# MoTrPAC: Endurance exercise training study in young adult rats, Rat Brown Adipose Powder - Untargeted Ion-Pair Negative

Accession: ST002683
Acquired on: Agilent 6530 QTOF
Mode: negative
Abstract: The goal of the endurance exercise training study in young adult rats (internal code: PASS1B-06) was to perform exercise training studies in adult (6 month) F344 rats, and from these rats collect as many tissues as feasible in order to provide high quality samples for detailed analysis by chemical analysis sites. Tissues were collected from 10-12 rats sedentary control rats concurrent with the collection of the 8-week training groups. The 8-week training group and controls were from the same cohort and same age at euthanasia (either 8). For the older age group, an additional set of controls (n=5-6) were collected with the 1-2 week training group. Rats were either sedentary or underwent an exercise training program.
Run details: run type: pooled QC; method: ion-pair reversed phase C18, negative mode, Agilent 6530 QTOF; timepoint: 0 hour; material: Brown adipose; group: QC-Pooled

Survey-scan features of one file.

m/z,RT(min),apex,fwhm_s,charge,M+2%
803.019,1.09,6.3e3,5,-,-
631.047,1.09,6.1e3,6,-,-
602.974,1.09,5.2e3,6,-,-
1189.980,1.09,4.6e3,5,-,-
1140.052,1.09,4.5e3,5,-,-
787.044,1.09,4.3e3,7,-,-
998.978,1.09,3.9e3,6,-,-
983.002,1.09,3.8e3,7,-,-
729.027,1.09,3.7e3,6,-,-
1123.073,1.13,8.1e3,6,-,-
623.033,1.13,7.6e3,6,-,-
705.041,1.13,6.7e3,7,-,-
885.026,1.13,4.6e3,7,-,-
869.049,1.13,4.6e3,7,-,-
154.062,1.16,8.6e3,6,-,-
116.929,1.18,3.7e3,6,-,-
239.078,1.19,6.5e3,4,-,-
325.125,1.21,8.1e3,6,-,-
345.143,1.21,3.7e3,3,-,-
127.051,1.21,3.7e3,5,-,-
150.079,1.21,1.7e3,4,-,-
750.198,1.23,7.4e3,3,-,-
459.140,1.23,2.3e3,6,-,-
419.182,1.23,2.2e3,4,-,-
1096.222,1.24,3.4e3,4,-,-
741.145,1.26,7.1e3,4,1,-
1123.257,1.26,3.7e3,4,-,-
503.047,1.26,3.3e3,4,-,-
873.226,1.26,3.1e3,4,-,-
304.072,1.26,2.9e3,9,-,-
432.128,1.26,1.8e3,4,-,-
720.161,1.28,5.5e3,3,-,-
1140.262,1.28,4.2e3,4,1,-
622.185,1.28,3.8e3,4,-,-
299.104,1.28,3.7e3,4,-,-
916.241,1.28,3.4e3,4,-,-
791.224,1.28,2.7e3,4,-,-
491.116,1.28,2.4e3,4,-,-
81.955,1.28,2.0e3,7,-,-
394.103,1.28,1.9e3,8,-,-
466.124,1.29,7.1e3,8,-,-
339.063,1.29,3.7e3,7,-,-
595.147,1.29,2.5e3,4,-,-
111.948,1.29,2.0e3,8,-,-
643.248,1.31,8.6e3,4,-,-
310.126,1.31,8.5e3,5,-,-
255.077,1.31,8.1e3,5,-,-
1029.382,1.31,6.0e3,4,-,-
271.004,1.31,4.4e3,6,-,-
291.044,1.31,4.0e3,4,-,-
388.160,1.31,2.8e3,4,-,-
131.082,1.31,2.6e3,6,-,-
669.202,1.31,2.2e3,4,-,-
527.088,1.31,1.9e3,4,-,-
392.201,1.33,7.9e3,4,-,-
708.221,1.33,7.5e3,4,-,-
654.340,1.33,6.5e3,4,-,-
118.052,1.33,5.3e3,8,-,-
396.120,1.33,5.2e3,4,-,-
454.136,1.33,3.8e3,4,-,-
426.131,1.33,3.5e3,4,-,-
174.089,1.33,3.4e3,5,-,-
1073.393,1.33,2.6e3,4,-,-
334.082,1.33,2.4e3,4,-,-
964.305,1.33,2.3e3,5,-,-
628.177,1.33,2.1e3,6,-,-
157.037,1.33,2.0e3,5,-,-
298.115,1.33,2.0e3,8,-,-
328.126,1.33,2.0e3,5,-,-
89.025,1.33,1.7e3,12,-,-
1045.009,1.34,6.0e3,5,-,-
609.182,1.34,4.4e3,3,-,-
277.060,1.34,3.7e3,5,-,-
472.179,1.34,2.7e3,6,-,-
114.057,1.34,2.4e3,5,-,-
430.149,1.34,2.2e3,4,-,-
189.089,1.34,1.9e3,5,-,-
273.157,1.34,1.8e3,4,-,-
283.114,1.36,4.8e3,5,-,-
98.008,1.36,3.4e3,4,-,-
313.129,1.38,6.8e3,3,-,-
542.218,1.38,5.7e3,4,-,-
271.104,1.38,4.2e3,6,-,-
303.131,1.38,3.0e3,5,-,-
380.127,1.38,1.8e3,4,-,-
341.110,1.38,1.7e3,4,-,-
168.043,1.39,5.8e3,14,-,-
552.167,1.39,5.6e3,3,-,-
396.129,1.39,4.7e3,3,-,-
139.985,1.39,3.0e3,7,-,-
683.236,1.39,3.0e3,4,-,-
735.230,1.39,2.6e3,4,-,-
286.062,1.39,2.2e3,7,-,-
637.215,1.39,2.2e3,4,-,-
425.146,1.39,2.1e3,12,-,-
416.143,1.39,2.0e3,4,-,-
299.138,1.41,7.1e3,9,1,-
693.186,1.41,4.3e3,4,-,-
647.164,1.41,4.1e3,13,-,-
214.182,1.41,3.5e3,8,-,-
510.119,1.41,3.3e3,5,-,-
506.143,1.41,3.2e3,6,-,-
293.063,1.41,2.4e3,4,-,-
269.123,1.41,1.9e3,7,-,-
211.002,1.41,1.9e3,6,-,-
333.121,1.41,1.9e3,9,-,-
255.132,1.43,7.0e3,6,-,-
605.116,1.43,6.5e3,5,-,-
314.028,1.43,4.6e3,13,-,-
406.149,1.43,4.2e3,5,-,-
121.088,1.43,3.9e3,9,-,-
788.182,1.43,3.9e3,4,-,-
982.993,1.43,3.7e3,9,1,-
383.097,1.43,3.7e3,4,-,-
243.063,1.43,3.5e3,7,-,-
359.157,1.43,3.4e3,5,-,-
129.019,1.43,2.6e3,10,-,-
346.058,1.43,2.6e3,16,-,-
448.094,1.43,2.5e3,6,-,-
287.009,1.43,2.3e3,14,-,-
887.155,1.43,2.3e3,3,-,-
332.040,1.43,1.9e3,11,-,-
281.127,1.43,1.9e3,5,-,-
279.074,1.44,8.5e3,9,1,-
173.009,1.44,5.8e3,11,-,-
99.009,1.44,3.9e3,6,-,-
349.092,1.44,3.9e3,8,-,-
412.117,1.44,3.8e3,7,-,-
112.988,1.44,3.8e3,7,-,-
239.115,1.44,3.5e3,10,-,-
142.999,1.44,3.4e3,10,-,-
431.094,1.44,2.7e3,10,-,-
388.177,1.44,2.6e3,4,-,-
436.058,1.44,2.5e3,10,-,-
430.090,1.44,2.4e3,5,-,-
611.142,1.44,2.2e3,11,-,-
442.074,1.44,2.1e3,10,-,-
784.084,1.44,2.0e3,7,-,-
826.136,1.44,1.9e3,11,-,-
320.075,1.44,1.9e3,11,-,-
295.047,1.44,1.8e3,8,-,-
111.009,1.44,1.8e3,8,-,-
488.152,1.44,1.7e3,7,-,-
198.075,1.46,5.2e3,11,-,-
59.015,1.46,4.7e3,15,-,-
331.118,1.46,3.7e3,6,-,-
296.135,1.46,3.3e3,8,-,-
343.163,1.46,3.3e3,4,-,-
361.076,1.46,3.0e3,7,1,-
292.034,1.46,2.9e3,11,-,-
355.059,1.46,2.7e3,11,-,-
377.043,1.46,2.6e3,10,-,-
57.035,1.46,2.5e3,5,-,-
351.093,1.46,1.8e3,8,-,-
494.120,1.46,1.7e3,8,-,-
232.012,1.48,2.7e3,6,-,-
260.149,1.48,2.3e3,7,-,-
313.010,1.48,2.3e3,10,-,-
456.043,1.48,2.0e3,10,-,-
643.066,1.48,1.8e3,16,-,-
274.061,1.49,5.7e3,8,-,-
413.125,1.49,3.1e3,10,-,-
452.072,1.49,1.8e3,9,-,-
356.065,1.51,2.8e3,6,-,-
374.037,1.51,2.6e3,11,-,-
669.145,1.53,2.3e3,13,-,-
459.047,1.53,2.0e3,7,-,-
222.015,1.54,3.4e3,20,-,-
649.081,1.54,2.2e3,14,-,-
665.050,1.54,1.9e3,14,-,-
405.081,1.54,1.7e3,15,-,-
806.067,1.56,2.4e3,12,-,-
951.182,1.56,2.2e3,7,-,-
465.096,1.56,1.8e3,10,-,-
627.098,1.58,4.0e3,15,-,-
486.078,1.58,3.8e3,14,1,-
1072.134,1.58,1.8e3,9,-,-
931.116,1.58,1.8e3,8,-,-
460.002,1.59,3.5e3,6,-,-
790.098,1.59,2.0e3,15,-,-
867.089,1.59,1.8e3,6,-,-
444.032,1.61,6.4e3,10,-,-
768.116,1.61,3.6e3,10,1,-
607.033,1.61,2.8e3,7,-,-
318.985,1.61,2.6e3,15,-,-
601.017,1.61,2.5e3,7,-,-
623.003,1.61,2.3e3,8,1,-
909.135,1.61,2.0e3,8,-,-
385.015,1.61,1.8e3,7,-,-
1088.106,1.61,1.8e3,13,-,-
336.951,1.61,1.8e3,6,-,-
466.013,1.63,3.8e3,16,-,-
239.937,1.63,3.4e3,6,-,-
378.999,1.63,2.9e3,9,1,-
298.002,1.63,2.7e3,17,-,-
585.052,1.63,2.5e3,7,-,-
255.953,1.63,2.4e3,13,-,-
474.140,1.63,1.8e3,5,-,-
383.098,1.64,3.9e3,10,-,-
422.965,1.64,2.2e3,10,-,-
